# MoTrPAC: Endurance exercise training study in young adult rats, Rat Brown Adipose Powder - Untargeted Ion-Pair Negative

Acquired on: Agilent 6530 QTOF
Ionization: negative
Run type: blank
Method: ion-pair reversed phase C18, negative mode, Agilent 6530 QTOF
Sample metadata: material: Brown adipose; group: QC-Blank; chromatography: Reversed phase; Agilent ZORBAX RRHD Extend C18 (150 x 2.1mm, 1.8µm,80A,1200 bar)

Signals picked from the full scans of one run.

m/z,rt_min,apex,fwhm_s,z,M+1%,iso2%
638.954,6.26,1.7e3,11,-,-,-
302.919,6.26,1.7e3,7,-,-,-
692.925,6.26,1.6e3,9,-,-,-
396.981,6.26,1.5e3,7,-,-,-
306.028,6.26,1.5e3,11,-,-,-
558.947,6.28,4.3e3,19,-,-,-
511.017,6.28,4.2e3,10,-,-,-
700.927,6.28,3.7e3,9,-,-,-
265.043,6.28,3.1e3,7,-,-,-
517.957,6.28,3.1e3,12,-,-,-
158.891,6.28,3.0e3,24,-,-,-
646.963,6.28,2.2e3,18,-,-,-
366.997,6.28,2.1e3,10,-,-,-
431.951,6.28,2.0e3,16,-,-,-
478.887,6.28,2.0e3,12,-,-,-
736.894,6.28,2.0e3,10,-,-,-
620.902,6.28,2.0e3,7,-,-,-
384.922,6.28,1.9e3,8,-,-,-
198.931,6.28,1.9e3,10,-,-,-
542.946,6.28,1.9e3,5,-,-,-
724.944,6.28,1.9e3,9,-,-,-
388.909,6.28,1.8e3,8,-,-,-
263.994,6.28,1.7e3,14,-,-,-
425.032,6.28,1.6e3,8,-,-,-
398.906,6.28,1.5e3,7,-,-,-
465.991,6.28,1.5e3,6,-,-,-
296.901,6.29,4.7e3,10,-,-,-
378.907,6.29,4.7e3,11,-,-,-
618.919,6.29,3.8e3,10,1,37,-
624.947,6.29,3.0e3,10,-,-,-
300.982,6.29,2.9e3,9,-,-,-
560.938,6.29,2.9e3,9,-,-,-
500.959,6.29,2.7e3,9,-,-,-
520.945,6.29,2.5e3,11,-,-,-
636.894,6.29,2.1e3,8,-,-,-
301.009,6.29,2.0e3,10,-,-,-
694.898,6.29,2.0e3,18,-,-,-
566.971,6.29,2.0e3,10,-,-,-
660.916,6.29,1.9e3,9,-,-,-
670.982,6.29,1.8e3,8,-,-,-
